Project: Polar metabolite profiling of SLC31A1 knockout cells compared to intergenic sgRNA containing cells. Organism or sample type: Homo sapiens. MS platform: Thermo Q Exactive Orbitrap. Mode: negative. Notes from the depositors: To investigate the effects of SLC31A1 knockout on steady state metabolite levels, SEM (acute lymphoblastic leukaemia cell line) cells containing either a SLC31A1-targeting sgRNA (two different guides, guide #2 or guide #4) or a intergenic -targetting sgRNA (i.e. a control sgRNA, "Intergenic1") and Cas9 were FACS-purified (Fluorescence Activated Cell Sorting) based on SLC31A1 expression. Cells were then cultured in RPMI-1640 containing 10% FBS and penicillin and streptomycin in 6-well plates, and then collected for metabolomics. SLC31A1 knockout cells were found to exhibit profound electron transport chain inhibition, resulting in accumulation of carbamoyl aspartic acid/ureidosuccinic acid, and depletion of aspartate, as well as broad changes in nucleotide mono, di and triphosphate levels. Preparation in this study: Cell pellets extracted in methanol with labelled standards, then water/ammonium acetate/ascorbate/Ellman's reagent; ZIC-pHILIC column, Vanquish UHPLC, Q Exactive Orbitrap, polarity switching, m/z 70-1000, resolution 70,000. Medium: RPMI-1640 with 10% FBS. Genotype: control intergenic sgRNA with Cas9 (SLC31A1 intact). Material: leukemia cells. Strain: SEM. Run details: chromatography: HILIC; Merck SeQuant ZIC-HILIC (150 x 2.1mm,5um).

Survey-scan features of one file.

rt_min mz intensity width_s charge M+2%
0.74 245.971 3.0e6 49 - -
0.76 94.981 3.8e6 11 - -
1.45 94.981 4.1e6 46 - -
1.53 885.556 5.7e6 12 1 -
1.53 788.550 3.8e6 14 1 19
1.55 654.304 6.1e6 9 1 5
1.57 312.291 2.6e6 8 1 -
1.61 339.200 7.6e6 13 1 5
1.64 325.184 3.8e7 14 1 4
1.64 374.245 4.3e6 11 1 -
1.66 820.575 3.9e6 29 1 17
1.68 311.169 5.6e7 13 1 5
1.68 283.264 1.1e7 15 1 3
1.70 297.153 3.4e7 11 1 4
1.72 255.233 1.8e7 15 1 -
1.72 735.175 9.5e6 10 1 16
1.72 94.980 4.0e6 9 - -
1.72 169.992 3.5e6 17 - -
1.74 306.985 4.0e7 14 1 9
1.74 721.160 5.9e6 9 1 20
1.74 749.194 5.0e6 11 1 22
1.74 180.012 3.5e6 10 1 -
1.76 379.007 3.9e8 11 1 8
1.76 422.996 3.3e8 11 1 8
1.76 226.018 1.4e8 13 1 5
1.76 153.997 9.6e7 13 1 5
1.76 333.014 5.5e7 11 1 16
1.76 847.007 4.9e7 9 1 24
1.76 242.013 2.5e7 11 1 5
1.76 350.975 2.4e7 13 1 10
1.76 332.006 9.2e6 11 - -
1.76 349.009 7.3e6 11 1 9
1.76 364.985 6.9e6 14 1 14
1.76 454.968 5.9e6 13 1 16
1.76 152.989 5.7e6 13 1 12
1.76 347.034 4.6e6 11 1 -
1.76 265.029 4.4e6 11 - -
1.76 276.987 3.5e6 13 - -
1.76 275.979 3.0e6 13 - -
1.76 260.992 2.9e6 11 1 -
1.78 408.980 2.5e6 11 1 29
1.85 94.980 4.1e6 7 - -
1.89 547.962 2.7e7 13 1 40
1.93 157.123 4.4e6 8 1 -
1.99 192.049 6.4e6 8 1 9
1.99 333.092 3.7e6 8 1 4
2.14 129.092 2.6e6 7 1 -
2.16 197.009 1.1e7 8 1 1
2.18 299.041 2.6e6 9 1 -
2.24 153.023 4.7e6 6 1 5
2.26 115.076 2.8e6 8 - -
2.30 161.989 3.3e6 8 - -
2.32 155.986 1.4e7 13 1 32
2.32 161.036 4.4e6 13 1 -
2.33 94.980 4.5e6 34 - -
2.47 135.056 2.6e6 13 1 -
2.53 120.999 1.6e7 21 - -
2.53 180.988 8.8e6 21 - -
2.53 161.989 6.0e6 14 - -
2.62 120.999 1.7e7 6 - -
2.64 161.989 6.5e6 9 - -
2.72 138.020 8.9e6 86 - -
2.78 170.001 1.1e7 13 1 36
2.80 136.994 6.6e6 68 - -
2.82 164.989 3.1e7 105 - -
2.84 222.982 7.3e7 82 1 5
2.84 161.989 6.9e6 41 - -
2.84 448.965 6.0e6 76 1 4
2.84 220.019 3.3e6 102 - -
2.85 178.992 2.0e8 104 1 5
2.85 120.999 1.8e7 52 1 -
2.89 148.994 1.2e8 105 1 5
2.89 147.020 1.0e7 89 1 -
2.89 165.992 2.8e6 102 - -
2.91 446.971 7.7e7 78 1 -
2.91 194.011 4.0e6 108 - -
2.91 209.009 3.0e6 11 1 -
2.93 94.980 4.8e6 13 - -
2.99 227.020 4.8e6 13 1 -
3.03 94.980 4.8e6 5 - -
3.14 154.015 3.2e6 13 1 -
3.20 94.980 4.8e6 14 - -
3.31 257.030 4.6e6 30 - -
3.43 458.909 5.9e7 42 1 17
3.43 193.008 4.6e7 112 - -
3.43 150.002 1.0e7 102 - -
3.43 122.007 5.7e6 70 - -
3.45 124.991 9.6e6 10 - -
3.45 161.989 5.9e6 6 1 -
3.47 110.991 4.2e6 9 - -
3.47 135.986 2.6e6 73 - -
3.49 126.968 3.3e6 9 - -
3.53 136.994 5.9e6 39 - -
3.54 161.989 6.2e6 7 - -
3.56 120.999 1.6e7 5 1 -
3.56 122.007 4.7e6 31 - -
3.62 124.994 4.3e6 11 - -
3.64 138.986 4.9e6 9 - -
3.68 123.009 4.6e6 13 - -
3.70 122.991 1.1e7 9 - -
3.70 124.994 6.2e6 5 - -
3.75 854.888 7.4e6 21 1 31
3.81 170.958 5.1e6 36 1 13
3.83 340.953 4.4e6 31 1 -
3.83 291.956 4.2e6 32 - -
3.83 430.928 3.1e6 26 1 -
3.85 426.937 5.3e8 32 1 13
3.85 184.961 7.9e7 40 - -
3.85 292.964 3.4e7 33 1 15
3.85 338.958 3.3e7 32 - -
3.85 147.020 8.3e6 20 - -
3.85 123.009 6.4e6 32 - -
3.85 382.947 5.7e6 33 - -
3.87 153.007 2.6e6 36 - -
3.89 117.019 7.5e6 6 - -
3.89 114.968 4.1e6 34 - -
3.91 154.963 4.2e7 41 - -
3.91 228.951 1.4e7 38 - -
3.91 142.963 1.0e7 28 - -
3.91 289.953 4.6e6 37 1 -
3.91 339.961 4.3e6 26 - -
3.93 186.957 7.6e6 40 - -
3.93 185.964 5.4e6 38 - -
3.93 94.980 5.1e6 59 - -
3.93 136.004 4.8e6 36 - -
3.93 426.961 2.9e6 22 - -
3.95 156.959 4.4e6 37 - -
3.98 126.968 1.9e7 22 - -
4.00 107.991 5.4e6 30 - -
4.00 155.966 3.1e6 36 - -
4.02 145.014 7.2e6 18 - -
4.02 153.992 4.6e6 26 - -
4.08 153.993 6.2e6 5 - -
4.10 822.913 1.1e7 31 1 33
4.10 618.957 4.3e6 34 - -
4.14 123.999 5.0e6 10 - -
4.19 395.168 4.0e6 18 - -
4.19 87.996 2.7e6 13 - -
4.21 110.991 5.4e7 30 - -
4.21 394.762 3.6e6 17 - -
4.21 82.996 3.0e6 56 - -
4.27 94.996 2.8e6 14 - -
4.29 153.992 9.2e6 18 - -
4.31 153.992 7.6e6 13 - -
4.31 151.981 6.2e6 28 - -
4.33 394.756 5.4e6 23 - -
4.35 395.000 6.6e6 21 - -
4.37 306.971 4.6e6 10 - -
4.39 258.089 6.4e6 18 - -
4.40 110.991 6.5e7 19 - -
4.42 258.096 3.9e6 16 - -
4.42 123.994 3.3e6 22 - -
4.44 87.997 5.6e6 16 - -
4.44 229.959 4.7e6 64 - -
4.46 106.996 5.4e6 21 - -
4.46 94.996 3.6e6 25 - -
4.48 262.983 2.5e6 23 - -
4.48 138.980 2.5e6 8 - -
4.52 153.992 9.0e6 19 - -
4.52 394.751 4.7e6 18 - -
4.54 110.991 7.3e7 26 - -
4.54 394.930 6.5e6 14 - -
4.56 207.982 3.5e6 67 - -
4.56 307.000 3.0e6 37 - -
4.56 138.980 2.8e6 13 - -
4.60 201.021 4.1e6 60 - -
4.63 258.011 2.8e6 15 - -
4.63 139.023 2.8e6 72 - -
4.65 112.987 4.7e6 21 - -
4.65 258.088 4.5e6 10 - -
4.65 232.986 3.6e6 40 - -
4.65 88.107 2.6e6 32 - -
4.65 247.977 2.6e6 60 - -
4.67 352.981 3.4e6 32 - -
4.67 212.018 3.1e6 20 - -
4.69 87.885 2.4e7 29 - -
4.71 123.994 5.6e6 26 - -
4.71 394.923 3.8e6 9 - -
4.71 233.977 3.2e6 24 - -
4.71 208.974 2.7e6 52 - -
4.73 175.010 7.7e6 68 - -
4.73 301.011 7.2e6 67 - -
4.73 234.985 3.7e6 40 - -
4.73 243.985 2.6e6 68 - -
4.75 228.996 4.1e6 32 - -
4.77 122.991 4.8e7 48 - -
4.77 260.987 2.6e7 69 - -
4.77 213.992 2.2e7 67 - -
4.77 257.970 2.2e7 71 - -
4.77 106.996 6.1e6 30 - -
4.77 139.985 4.3e6 30 - -
4.79 258.000 8.0e6 47 - -
4.79 87.997 7.7e6 21 - -
4.79 258.004 4.2e6 30 - -
4.83 197.987 1.3e8 71 - -
4.83 261.981 2.8e7 70 - -
4.83 174.984 8.5e6 10 - -
4.83 234.969 5.2e6 42 - -
4.83 241.974 2.5e6 42 - -
4.83 156.001 2.4e6 37 - -
4.84 261.996 8.0e6 59 - -
4.84 199.982 7.2e6 68 - -
4.84 177.979 5.2e6 40 - -
4.84 94.996 4.1e6 23 - -
4.86 230.990 3.0e7 70 - -
4.86 87.885 2.7e7 9 - -
4.86 196.979 2.5e7 53 2 -
4.86 212.984 9.1e6 68 - -
4.86 215.995 6.9e6 71 - -
4.86 394.751 5.3e6 13 - -
4.86 257.959 4.8e6 24 - -
4.86 88.106 3.1e6 38 - -
4.88 154.985 9.0e6 52 - -
4.88 154.004 3.2e6 52 - -
4.88 176.984 2.6e6 57 - -
4.88 353.974 2.6e6 54 - -
4.90 275.979 5.8e7 72 - -
4.90 217.986 1.6e7 71 - -
4.90 214.987 5.3e6 57 - -
4.92 110.991 7.5e7 16 - -
4.92 87.885 2.9e7 10 - -
4.92 201.002 7.7e6 56 - -
4.92 134.007 4.7e6 49 - -
4.92 791.003 3.1e6 7 - -
4.92 812.923 2.6e6 11 - -
4.94 205.987 3.3e7 65 - -
4.94 233.981 3.2e7 71 - -
4.94 200.018 3.2e7 67 - -
4.94 199.010 2.5e7 67 - -
4.94 257.992 1.7e7 33 - -
4.94 170.995 1.1e7 72 - -
4.94 257.963 8.5e6 68 - -
4.94 188.984 4.6e6 67 - -
4.94 260.969 4.2e6 47 - -
4.94 214.995 3.5e6 53 - -
4.96 257.870 8.9e6 55 - -
4.96 258.977 8.0e6 14 - -
4.98 174.002 4.5e6 11 - -
5.00 107.991 7.0e6 78 - -
5.00 200.013 3.4e6 17 - -
5.02 261.974 7.0e6 34 - -
5.02 184.023 3.3e6 44 - -
5.04 260.980 3.6e7 70 - -
5.04 352.971 1.4e7 71 - -
5.04 87.884 9.9e6 21 - -
5.04 258.091 8.9e6 72 - -
5.04 256.973 6.4e6 59 - -
5.05 350.975 1.4e8 72 - -
5.05 169.992 1.4e8 75 - -
5.05 303.974 5.2e7 72 1 11
5.05 139.989 2.8e7 72 1 -
5.05 201.992 1.2e7 69 1 -
5.05 203.995 8.7e6 72 - -
5.05 162.002 6.7e6 64 - -
5.05 202.987 4.2e6 54 - -
5.05 258.008 3.2e6 14 - -
5.05 124.987 3.2e6 57 - -
5.05 164.018 3.0e6 52 - -
5.07 123.999 1.1e7 49 - -
5.07 154.985 9.4e6 28 - -
5.07 395.180 7.6e6 14 - -
5.07 106.996 7.5e6 23 - -
5.07 394.744 3.0e6 8 - -
5.09 395.968 5.2e8 78 - -
5.09 394.944 1.9e7 75 - -
5.09 244.973 1.2e7 70 - -
5.09 185.969 6.9e6 69 - -
5.09 154.996 4.8e6 46 - -
5.09 123.986 3.8e6 23 - -
5.09 310.977 2.8e6 14 - -
5.11 260.993 5.3e7 69 - -
5.11 394.992 2.0e7 77 - -
5.11 124.994 1.2e7 99 - -
5.11 168.045 2.7e6 62 - -
5.13 138.986 4.3e8 72 - -
5.13 397.963 4.5e7 79 1 -
5.13 198.990 1.1e7 71 - -
5.13 153.992 1.0e7 53 - -
5.13 153.989 3.4e6 34 - -
5.15 257.981 3.2e9 72 1 10
5.15 229.986 2.5e8 71 - -
5.15 152.989 1.6e8 85 1 -
5.15 110.991 7.6e7 10 - -
5.15 273.976 6.9e7 70 1 -
5.15 122.991 4.8e7 32 - -
5.15 242.982 2.4e7 70 - -
5.15 227.005 2.1e7 69 1 -
5.15 351.979 2.1e7 70 - -
5.15 204.979 1.1e7 67 - -
5.15 228.978 9.8e6 68 - -
5.15 398.956 6.2e6 46 - -
5.15 225.997 5.1e6 39 - -
5.15 189.979 2.6e6 44 - -
5.15 108.003 2.5e6 15 - -
5.17 308.981 7.3e7 71 1 -
5.17 216.979 1.5e7 65 - -
5.17 172.023 1.1e7 70 - -
5.17 230.981 1.1e7 69 - -
5.17 171.015 9.2e6 64 - -
5.17 226.009 4.8e6 46 - -
5.19 257.874 7.6e6 36 - -
5.19 394.763 6.0e6 29 - -
5.19 277.996 5.1e6 64 - -
5.19 232.993 4.2e6 68 - -
5.19 235.977 4.0e6 53 - -
5.21 394.965 3.2e9 78 - -
5.21 306.985 8.1e8 72 - -
5.21 153.997 4.8e8 72 - -
5.21 276.987 5.6e7 68 1 13
5.21 155.993 2.4e7 68 - -
5.21 168.984 1.8e7 84 - -
5.21 87.997 1.0e7 32 - -
5.21 135.986 9.0e6 100 - -
5.21 258.000 7.9e6 20 - -
5.21 98.743 6.9e6 79 - -
5.21 258.088 5.8e6 31 - -
5.21 395.167 5.2e6 33 - -
5.21 206.990 4.5e6 63 - -
5.21 246.985 4.3e6 37 - -
5.21 88.107 4.2e6 30 - -
5.21 151.994 2.6e6 17 - -
5.23 790.942 7.1e8 57 1 23
5.23 232.974 3.8e7 71 1 -
5.23 87.885 3.4e7 17 - -
5.23 151.981 1.1e7 60 - -
5.23 275.972 7.5e6 68 - -
5.23 277.975 6.9e6 67 - -
5.23 262.988 5.5e6 31 - -
5.25 396.960 2.6e8 77 - -
5.25 171.988 7.8e6 69 - -
5.25 259.970 4.2e6 67 - -
5.27 307.989 1.1e8 72 1 -
5.27 138.020 3.2e7 72 - -
5.27 231.990 3.2e7 70 - -
5.27 140.982 2.2e7 69 - -
5.27 394.930 8.2e6 20 - -
5.27 258.096 5.7e6 11 - -
5.27 198.002 3.8e6 45 - -
5.27 173.007 3.5e6 30 - -
5.27 790.881 3.0e6 13 - -
5.27 306.844 2.7e6 23 - -
5.27 236.969 2.6e6 63 - -
5.28 155.000 3.3e7 71 - -
5.28 245.981 2.2e7 69 - -
5.28 123.999 1.1e7 16 - -
5.28 189.992 7.8e6 68 - -
5.28 321.985 7.5e6 47 - -
5.28 395.174 7.2e6 75 - -
5.28 111.994 6.4e6 40 - -
5.28 218.990 3.5e6 32 - -
5.28 241.974 2.6e6 8 - -
5.30 231.982 2.2e7 69 - -
5.30 306.967 7.0e6 63 - -
5.30 258.004 3.9e6 9 - -
5.32 138.980 2.7e6 6 - -
5.34 394.748 4.0e6 8 - -
5.34 205.974 3.6e6 61 - -
5.34 155.976 3.0e6 48 - -
5.36 110.991 5.2e7 11 - -
5.36 395.182 2.9e6 9 - -
5.40 305.051 1.6e7 11 1 -
5.40 269.030 3.0e6 7 - -
5.42 198.014 3.8e6 15 - -
5.44 275.013 8.0e7 13 1 4
5.44 228.012 4.7e7 13 1 5
5.44 272.002 1.5e7 11 1 6
5.44 126.986 3.3e6 14 - -
5.44 171.078 3.2e6 10 - -
5.46 362.993 6.1e7 13 1 2
5.46 758.971 3.0e7 15 1 18
5.46 269.039 1.9e7 13 1 6
5.46 147.030 7.1e6 14 - -
5.46 217.020 4.1e6 11 1 -
5.46 726.996 2.9e6 8 - -
5.46 106.996 2.8e6 5 - -
5.46 319.003 2.5e6 10 - -
5.48 245.015 7.4e6 11 - -
5.48 426.937 4.3e6 48 - -
5.57 130.087 5.6e6 7 - -
5.61 137.104 3.2e6 13 - -
5.74 89.024 9.4e6 34 1 5
5.74 138.002 4.2e6 48 - -
5.76 138.020 5.3e6 31 - -
5.78 171.005 3.0e6 22 - -
5.80 94.980 5.7e6 53 - -
5.97 172.025 2.8e6 45 1 -
6.01 181.992 3.7e6 65 - -
6.03 130.087 4.6e6 14 - -
6.05 137.104 2.7e6 15 - -
6.62 111.009 2.5e6 13 - -
6.78 287.041 3.6e6 37 1 -
6.84 75.009 1.2e7 9 - -
6.84 128.035 2.7e6 24 - -
6.85 111.009 4.4e6 15 - -
6.89 75.009 1.7e7 9 - -
6.89 163.025 1.3e7 12 1 -
6.89 335.043 7.2e6 8 1 5
6.89 369.014 2.5e6 7 1 -
6.93 128.035 2.4e7 9 1 -
6.93 111.009 6.8e6 8 1 -
